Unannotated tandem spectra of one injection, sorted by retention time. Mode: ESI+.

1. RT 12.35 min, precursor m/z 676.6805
• [669.3857:199]
• [668.3644:619]
• [565.2811:33]
• [564.2903:279]
• [563.2773:999]
• [550.2567:101]
• [549.3083:462]
• [481.2897:43]
• [464.2502:57]
• [463.2458:211]
• [449.2562:81]
• [368.1446:71]
• [354.1177:93]
• [351.1970:117]
• [350.1937:451]
• [337.2051:240]
• [336.1542:768]
• [232.1327:83]
• [218.0954:99]

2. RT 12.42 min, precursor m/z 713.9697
• [670.2987:48]
• [669.3170:376]
• [668.3760:999]
• [640.3597:31]
• [459.0915:30]
• [228.1070:38]
• [210.1422:214]

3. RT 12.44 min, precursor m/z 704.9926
• [579.2898:64]
• [578.2887:274]
• [577.3004:999]
• [478.2760:90]
• [477.2697:280]
• [368.1601:102]
• [352.2299:32]
• [351.1650:173]
• [350.1750:937]
• [250.1493:49]
• [232.1264:136]

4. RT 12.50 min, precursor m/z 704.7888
• [578.2691:330]
• [577.2844:999]
• [478.2226:76]
• [477.2552:270]
• [368.1613:103]
• [352.1152:46]
• [351.1440:195]
• [350.1472:907]
• [250.1476:45]
• [232.1603:117]

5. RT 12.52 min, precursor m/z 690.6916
• [683.4567:106]
• [683.1376:39]
• [682.3912:274]
• [578.3479:110]
• [577.2628:544]
• [564.2624:207]
• [563.2700:999]
• [481.2869:52]
• [477.2620:99]
• [465.2098:39]
• [464.2260:67]
• [463.2454:221]
• [435.2508:47]
• [417.2637:40]
• [368.1690:67]
• [354.1940:73]
• [351.1705:146]
• [350.1823:905]
• [337.1568:38]
• [336.1405:394]
• [265.2193:45]
• [250.1363:48]
• [236.1305:37]
• [232.1095:141]
• [210.0981:47]

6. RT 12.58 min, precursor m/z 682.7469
• [655.4390:43]
• [556.3337:109]
• [555.3016:312]
• [456.2284:45]
• [455.2990:210]
• [328.1636:89]
• [229.1565:48]
• [228.1177:352]
• [211.0432:66]
• [210.1159:999]
• [200.1300:37]

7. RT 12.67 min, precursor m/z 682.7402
• [654.4238:92]
• [556.3340:98]
• [555.3232:421]
• [456.3237:34]
• [455.2710:220]
• [328.1542:45]
• [229.1755:42]
• [228.1319:456]
• [211.1364:127]
• [210.1176:999]
• [200.1479:47]

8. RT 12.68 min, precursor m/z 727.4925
• [707.5156:32]
• [695.4323:39]
• [683.3257:232]
• [682.3917:999]
• [555.3029:74]
• [455.2583:42]
• [453.2640:102]
• [436.3027:51]
• [435.3360:129]
• [228.0955:83]
• [210.1350:217]

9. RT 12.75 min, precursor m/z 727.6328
• [683.3619:313]
• [682.4004:999]
• [654.4092:34]
• [555.3268:73]
• [455.3146:56]
• [436.3665:38]
• [435.3189:79]
• [228.1396:98]
• [211.1621:37]
• [210.1617:232]

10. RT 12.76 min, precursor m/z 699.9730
• [683.3618:380]
• [682.4133:999]

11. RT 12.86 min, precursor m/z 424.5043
• [408.2859:49]
• [407.2426:257]
• [406.2480:999]
• [378.3033:37]
• [319.2239:41]
• [318.2193:136]
• [313.1355:51]
• [312.1259:339]
• [305.1836:41]
• [295.1056:68]
• [294.1501:322]
• [286.1356:80]
• [269.1559:91]
• [268.1349:373]
• [266.1569:45]
• [206.0992:47]

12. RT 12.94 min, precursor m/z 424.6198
• [408.2646:72]
• [407.2461:334]
• [406.2481:999]
• [319.2339:39]
• [318.2120:115]
• [313.0922:64]
• [312.1232:244]
• [305.2003:46]
• [295.0929:85]
• [294.0996:304]
• [286.1259:86]
• [269.0894:42]
• [268.0863:353]
• [266.0531:36]
• [219.1285:38]
• [214.0844:39]
• [206.1398:38]
• [188.0447:48]

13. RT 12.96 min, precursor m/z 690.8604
• [683.3775:130]
• [682.3819:357]
• [646.4585:36]
• [644.4251:33]
• [579.2828:32]
• [578.2798:214]
• [577.2915:639]
• [565.2629:44]
• [564.2863:272]
• [563.2809:999]
• [495.2520:30]
• [477.2669:188]
• [464.2173:31]
• [463.2753:288]
• [369.3063:35]
• [368.1829:152]
• [354.2621:43]
• [352.1524:57]
• [351.1671:193]
• [350.1441:927]
• [337.1596:98]
• [336.1674:492]
• [250.0965:47]
• [232.0785:137]
• [218.0540:39]
• [210.1397:42]

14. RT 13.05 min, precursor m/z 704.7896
• [579.2883:42]
• [578.2872:251]
• [577.2956:919]
• [478.2485:55]
• [477.2477:250]
• [368.1486:103]
• [352.0992:33]
• [351.1723:203]
• [350.1831:999]
• [232.1226:161]

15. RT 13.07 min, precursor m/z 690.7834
• [683.4299:47]
• [682.3813:99]
• [646.3339:34]
• [578.2526:106]
• [577.2717:467]
• [571.4469:78]
• [565.3167:31]
• [564.3099:253]
• [563.2560:999]
• [482.3867:31]
• [478.2965:52]
• [477.3263:98]
• [464.2617:84]
• [463.2780:275]
• [368.2190:98]
• [354.2607:49]
• [352.1993:50]
• [351.1467:219]
• [350.1805:899]
• [337.1227:70]
• [336.1394:448]
• [250.1074:37]
• [232.1384:219]
• [218.0836:102]

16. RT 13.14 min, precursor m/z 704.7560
• [579.2680:54]
• [578.2948:274]
• [577.2861:951]
• [478.2452:59]
• [477.2547:264]
• [368.1446:89]
• [352.1661:44]
• [351.1624:215]
• [350.1564:999]
• [250.0835:39]
• [232.1156:169]

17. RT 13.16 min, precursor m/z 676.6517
• [668.3641:36]
• [564.2838:229]
• [563.2681:999]
• [550.3070:78]
• [549.2645:422]
• [481.2899:37]
• [464.2518:59]
• [463.2572:317]
• [449.2703:159]
• [368.1987:70]
• [354.1915:72]
• [351.1769:86]
• [350.1567:502]
• [337.1436:152]
• [336.1490:662]
• [236.0749:80]
• [232.0619:62]
• [218.0660:116]

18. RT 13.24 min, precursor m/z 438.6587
• [422.2543:56]
• [421.2501:299]
• [420.2412:999]
• [298.1312:38]
• [282.1168:79]
• [270.1180:67]
• [240.0785:122]
• [228.0420:33]
• [215.0633:63]
• [214.0388:290]
• [202.0436:31]

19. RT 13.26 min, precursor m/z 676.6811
• [565.2305:61]
• [564.2437:227]
• [563.2646:999]
• [550.2666:109]
• [549.3214:467]
• [464.2771:69]
• [463.2092:303]
• [450.2649:39]
• [449.2540:199]
• [381.2145:31]
• [368.1636:78]
• [354.2167:83]
• [351.1945:81]
• [350.1774:559]
• [337.1536:229]
• [336.1694:899]
• [250.0981:49]
• [236.1394:56]
• [232.1160:71]
• [218.0530:123]
• [196.0312:32]

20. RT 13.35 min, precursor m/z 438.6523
• [422.2465:67]
• [421.2643:328]
• [420.2742:999]
• [298.1199:43]
• [282.1368:72]
• [270.0897:87]
• [240.0556:130]
• [215.0421:51]
• [214.0676:315]

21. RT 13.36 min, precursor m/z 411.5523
• [395.3455:55]
• [394.2871:291]
• [393.2863:999]
• [323.1853:43]
• [269.1415:44]
• [267.0992:36]
• [231.0663:61]
• [215.1467:38]
• [213.1337:36]
• [201.0625:42]
• [191.0903:205]
• [175.0775:57]
• [173.1400:50]

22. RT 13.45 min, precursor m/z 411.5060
• [394.3035:315]
• [393.3057:999]
• [392.3551:51]
• [323.2149:42]
• [269.1402:60]
• [267.1339:55]
• [231.1334:45]
• [215.0833:96]
• [213.1126:44]
• [201.0527:54]
• [192.0489:52]
• [191.0588:200]
• [175.1372:48]
• [173.0727:48]

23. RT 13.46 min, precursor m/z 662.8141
• [644.5149:47]
• [551.2574:42]
• [550.2777:324]
• [549.2735:901]
• [451.2427:33]
• [450.2636:77]
• [449.2411:320]
• [354.1458:117]
• [337.1196:209]
• [336.1637:999]
• [236.1097:63]
• [218.0593:82]

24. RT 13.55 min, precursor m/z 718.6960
• [593.3036:51]
• [592.2660:205]
• [591.2880:999]
• [491.2656:209]
• [477.2225:123]
• [382.1963:79]
• [365.1567:150]
• [364.2093:726]
• [351.1032:54]
• [350.1779:339]
• [246.0740:56]
• [232.1147:106]

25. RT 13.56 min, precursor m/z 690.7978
• [672.5671:31]
• [578.2583:132]
• [577.2617:521]
• [564.2617:253]
• [563.2773:722]
• [477.2518:140]
• [464.2744:40]
• [463.2377:298]
• [368.1986:60]
• [354.1728:68]
• [352.1810:36]
• [351.1448:185]
• [350.1898:999]
• [337.1850:85]
• [336.1650:495]
• [232.1063:134]
• [218.0492:66]

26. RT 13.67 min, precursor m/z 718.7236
• [701.3891:45]
• [699.3224:36]
• [674.3068:35]
• [671.3806:40]
• [604.2274:37]
• [592.3135:300]
• [591.2893:999]
• [576.5544:43]
• [575.4627:151]
• [547.3733:45]
• [509.3243:37]
• [492.2774:37]
• [491.2458:184]
• [477.2417:105]
• [382.2159:52]
• [368.1799:61]
• [365.1777:150]
• [364.1643:656]
• [351.1152:35]
• [350.1971:305]
• [246.1558:47]
• [232.1618:80]

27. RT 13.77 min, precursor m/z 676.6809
• [659.3073:40]
• [657.3413:46]
• [641.4069:48]
• [639.4880:52]
• [631.2548:37]
• [565.2207:76]
• [564.2489:285]
• [563.2859:999]
• [550.2716:96]
• [549.3307:475]
• [481.2570:32]
• [463.2276:289]
• [449.2963:138]
• [368.1660:37]
• [354.1189:140]
• [351.1006:60]
• [350.1634:348]
• [338.1447:56]
• [337.1690:211]
• [336.1343:899]
• [236.0986:51]
• [232.1191:43]
• [218.0894:105]

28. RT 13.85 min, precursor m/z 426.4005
• [409.2433:406]
• [408.2871:999]
• [407.3207:103]
• [406.2891:79]
• [296.1268:66]
• [286.1137:30]
• [270.1360:141]
• [268.1195:49]
• [244.0684:43]
• [190.0609:50]

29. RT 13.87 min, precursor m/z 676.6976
• [565.2800:41]
• [564.2864:229]
• [563.2963:999]
• [550.2451:87]
• [549.2761:519]
• [464.2282:81]
• [463.2773:310]
• [449.2310:111]
• [368.1869:42]
• [354.2225:101]
• [351.1560:98]
• [350.1508:444]
• [337.1469:112]
• [336.1577:696]
• [236.1023:40]
• [232.0984:70]
• [218.0795:114]

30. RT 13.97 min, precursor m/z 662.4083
• [643.4299:36]
• [551.2363:35]
• [550.2474:223]
• [549.2383:899]
• [450.2626:107]
• [449.2320:278]
• [354.1853:71]
• [337.1584:184]
• [336.1569:999]
• [236.1155:36]
• [218.0789:117]

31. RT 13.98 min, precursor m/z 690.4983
• [688.5254:183]
• [672.3856:51]
• [670.4746:34]
• [654.4741:61]
• [653.5328:93]
• [578.2823:140]
• [577.2867:467]
• [565.2410:48]
• [564.2897:214]
• [563.3019:898]
• [516.4607:30]
• [478.1842:37]
• [477.2576:159]
• [464.2019:50]
• [463.2243:298]
• [368.1703:69]
• [354.1043:75]
• [351.1863:206]
• [350.1911:999]
• [337.1748:94]
• [336.1697:480]
• [250.1647:47]
• [233.1384:39]
• [232.1084:158]
• [218.0959:58]

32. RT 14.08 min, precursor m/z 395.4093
• [378.2949:240]
• [377.2794:999]
• [337.2376:87]
• [335.2556:102]
• [325.2500:164]
• [312.2197:210]
• [311.1868:900]
• [308.2503:43]
• [307.2007:200]
• [294.2272:88]
• [293.1917:353]
• [283.2101:81]
• [279.2034:56]
• [271.1480:81]
• [270.1485:78]
• [269.1638:315]
• [268.1976:60]
• [265.2200:45]
• [253.1807:80]
• [252.2301:46]
• [251.1804:247]
• [241.1104:83]
• [237.1523:52]
• [227.1090:41]
• [213.1219:56]
• [211.1508:43]
• [199.1181:54]
• [185.1413:53]

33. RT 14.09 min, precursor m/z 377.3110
• [335.2679:156]
• [307.2270:239]
• [294.2399:177]
• [293.1455:999]
• [269.1354:136]
• [254.0988:123]
• [253.1171:718]
• [252.1691:232]
• [251.1337:788]
• [250.1061:211]
• [249.1251:392]
• [223.1111:168]
• [211.1107:526]
• [209.0721:157]
• [197.0459:490]
• [195.1226:146]
• [186.1531:130]
• [185.1038:206]
• [172.1535:141]
• [171.0615:981]
• [169.0304:169]
• [160.0504:120]
• [159.0556:811]
• [157.1038:616]
• [155.0148:113]
• [143.0208:134]
• [142.0498:180]
• [129.0971:146]

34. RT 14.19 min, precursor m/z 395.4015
• [384.8248:82]
• [384.3076:134]
• [378.3224:240]
• [377.2962:950]
• [375.3081:134]
• [337.2512:60]
• [335.2787:66]
• [325.2640:171]
• [316.1884:105]
• [312.1943:127]
• [311.2027:999]
• [307.2132:234]
• [297.2075:100]
• [294.2326:70]
• [293.2107:502]
• [283.2784:101]
• [279.2310:58]
• [271.1558:116]
• [269.1863:376]
• [268.1367:59]
• [253.1289:60]
• [251.1779:264]
• [241.1473:122]
• [237.1325:105]
• [227.1376:86]
• [215.1259:62]
• [211.1021:78]
• [201.1311:60]

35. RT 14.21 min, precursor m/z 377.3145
• [366.2917:79]
• [319.6546:114]
• [307.1736:180]
• [297.2716:194]
• [296.3554:165]
• [293.2232:690]
• [279.1321:165]
• [265.1989:94]
• [253.2045:234]
• [252.0801:218]
• [251.1479:999]
• [250.1713:154]
• [249.1447:223]
• [239.0849:108]
• [236.1312:105]
• [225.1182:80]
• [211.1051:93]
• [209.0840:146]
• [197.1079:237]
• [195.0331:84]
• [183.1051:83]
• [171.1133:507]
• [159.1514:282]
• [158.1650:96]
• [157.0777:552]
• [155.0879:85]
• [142.1036:168]
• [129.1349:104]

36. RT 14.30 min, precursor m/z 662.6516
• [660.4546:71]
• [551.3003:44]
• [550.2491:186]
• [549.2896:999]
• [489.3884:31]
• [467.2762:31]
• [450.2794:89]
• [449.2423:342]
• [354.1841:77]
• [337.1602:160]
• [336.1446:916]
• [218.1117:116]

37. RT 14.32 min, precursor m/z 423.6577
• [407.3051:49]
• [406.2810:490]
• [405.3197:816]
• [404.3936:52]
• [339.3512:64]
• [335.2491:54]
• [326.1969:60]
• [325.2269:299]
• [321.2516:41]
• [312.2005:218]
• [311.2342:768]
• [310.2372:139]
• [309.2643:704]
• [307.2641:42]
• [298.1627:251]
• [297.1996:999]
• [295.1812:39]
• [294.1120:69]
• [283.2127:53]
• [279.1860:56]
• [270.2299:56]
• [269.2065:151]
• [268.1501:53]
• [267.2313:52]
• [253.2107:82]
• [239.2130:38]
• [183.1119:39]
• [157.1319:46]

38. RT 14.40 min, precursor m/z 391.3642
• [280.0731:41]
• [279.0605:296]
• [260.8252:60]
• [260.2177:45]
• [166.9817:271]
• [150.0125:101]
• [148.9967:999]
• [113.1304:40]

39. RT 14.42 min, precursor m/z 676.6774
• [564.2319:184]
• [563.2823:999]
• [550.2650:131]
• [549.2574:450]
• [464.2517:48]
• [463.2559:297]
• [449.2596:158]
• [368.1819:45]
• [354.1400:119]
• [351.1875:124]
• [350.1575:438]
• [337.1652:140]
• [336.1525:855]
• [232.0793:74]
• [218.0804:134]

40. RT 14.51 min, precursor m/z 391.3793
• [279.0912:289]
• [268.1379:120]
• [260.7458:68]
• [260.1816:41]
• [166.9779:295]
• [148.9812:999]
• [113.1084:56]

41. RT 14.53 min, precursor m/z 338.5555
• [322.2915:284]
• [321.2986:999]
• [304.2670:260]
• [303.2997:880]
• [296.1478:44]
• [282.2528:88]
• [254.2402:62]
• [251.2569:42]
• [247.2411:61]
• [240.2404:55]
• [233.0090:40]
• [226.2603:44]
• [221.2547:44]
• [209.1564:50]
• [193.0820:43]
• [184.1250:42]
• [177.0233:53]
• [163.1170:64]
• [151.1560:40]
• [149.1122:85]
• [142.1248:37]
• [137.1496:57]
• [135.1332:158]
• [125.0279:43]
• [121.0746:95]
• [114.0988:67]
• [111.1490:79]
• [109.1462:40]

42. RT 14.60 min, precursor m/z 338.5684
• [322.2672:135]
• [321.2665:950]
• [304.2910:182]
• [303.2931:999]
• [297.3244:48]
• [296.3627:126]
• [282.2653:67]
• [268.2093:52]
• [254.2323:52]
• [247.3018:42]
• [240.2264:84]
• [237.1321:47]
• [233.1991:48]
• [226.1975:64]
• [219.1833:46]
• [212.1460:54]
• [205.1073:70]
• [191.2034:79]
• [177.1107:89]
• [163.1279:124]
• [156.1542:45]
• [149.1353:150]
• [135.1466:113]
• [128.1219:44]
• [125.1521:59]
• [123.1254:52]
• [121.0853:71]
• [111.0881:42]

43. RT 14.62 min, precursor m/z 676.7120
• [565.3215:62]
• [564.2495:248]
• [563.2845:999]
• [550.3259:96]
• [549.2669:495]
• [464.2432:69]
• [463.2383:238]
• [450.2301:49]
• [449.2563:178]
• [368.2278:81]
• [354.2020:82]
• [351.1938:151]
• [350.1521:419]
• [337.1624:170]
• [336.1712:885]
• [236.0540:34]
• [232.1478:137]
• [218.1115:143]

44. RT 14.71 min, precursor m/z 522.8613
• [484.2094:34]
• [298.3294:999]
• [297.2894:31]
• [296.3082:78]
• [271.3182:91]
• [270.2904:770]
• [268.2876:46]

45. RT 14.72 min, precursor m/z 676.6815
• [565.2704:54]
• [564.2721:250]
• [563.2574:999]
• [550.2777:126]
• [549.2828:482]
• [465.2305:38]
• [464.1774:68]
• [463.2435:274]
• [450.2408:37]
• [449.2423:178]
• [368.2033:55]
• [354.2168:84]
• [351.1874:82]
• [350.1515:450]
• [337.1503:156]
• [336.1671:975]
• [250.1444:38]
• [232.0748:72]
• [219.0909:34]
• [218.0763:87]

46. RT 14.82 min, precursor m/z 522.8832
• [506.3871:31]
• [503.4025:48]
• [490.3910:77]
• [472.3552:32]
• [310.3024:36]
• [299.3289:51]
• [297.3168:244]
• [296.3267:999]
• [270.3249:228]

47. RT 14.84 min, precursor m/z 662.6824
• [551.2522:48]
• [550.2626:236]
• [549.2550:999]
• [489.3655:43]
• [450.2097:104]
• [449.2300:328]
• [354.1783:111]
• [338.2395:37]
• [337.1359:204]
• [336.1490:934]
• [236.0724:72]
• [218.0645:125]

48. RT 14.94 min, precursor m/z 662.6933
• [551.2347:35]
• [550.2612:260]
• [549.2622:999]
• [490.3718:36]
• [489.3965:35]
• [450.2786:74]
• [449.2202:364]
• [354.1630:99]
• [338.1385:31]
• [337.1353:188]
• [336.1379:974]
• [236.1130:33]
• [218.0962:159]

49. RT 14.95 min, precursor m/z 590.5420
• [576.3063:242]
• [575.2302:607]
• [574.3441:396]
• [573.2621:369]
• [572.3553:834]
• [571.3053:343]
• [558.4583:213]
• [548.3677:215]
• [543.1807:685]
• [533.8674:237]
• [531.3558:192]
• [529.3889:262]
• [521.5222:211]
• [462.7724:220]
• [461.3653:434]
• [433.2930:291]
• [421.2002:248]
• [393.1092:556]
• [322.1485:341]
• [320.1789:277]
• [312.2514:844]
• [308.1237:391]
• [303.3348:242]
• [295.9321:245]
• [295.0218:999]
• [293.9972:824]
• [283.3236:190]
• [281.0264:502]

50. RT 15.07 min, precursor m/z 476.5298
• [460.4965:58]
• [460.2150:42]
• [459.3747:259]
• [458.3997:894]
• [443.3737:60]
• [442.3525:226]
• [441.3591:999]
• [427.3344:34]
• [426.3213:50]
• [417.3457:70]
• [296.2698:253]
• [295.2919:37]
• [294.3089:278]
• [282.2981:126]
• [218.1045:37]
• [206.0804:60]
• [205.1155:31]
• [203.0707:31]
• [192.0631:55]
• [191.0747:37]
• [189.0523:182]
• [180.0815:336]
• [174.0429:35]
• [167.0528:30]
• [166.0720:63]
• [165.0644:360]
• [163.8987:33]
• [148.9984:36]

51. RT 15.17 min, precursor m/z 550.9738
• [534.5239:49]
• [532.5067:65]
• [299.3422:211]
• [298.3200:999]
• [297.3279:35]
• [296.3243:167]

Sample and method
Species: Fungi
Mass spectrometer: amaZon X
Preparation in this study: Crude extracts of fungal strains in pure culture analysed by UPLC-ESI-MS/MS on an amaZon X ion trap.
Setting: root endosphere isolate
Material: crude extract of pure fungal culture
Method: UPLC-ESI-MS/MS, amaZon X
Title: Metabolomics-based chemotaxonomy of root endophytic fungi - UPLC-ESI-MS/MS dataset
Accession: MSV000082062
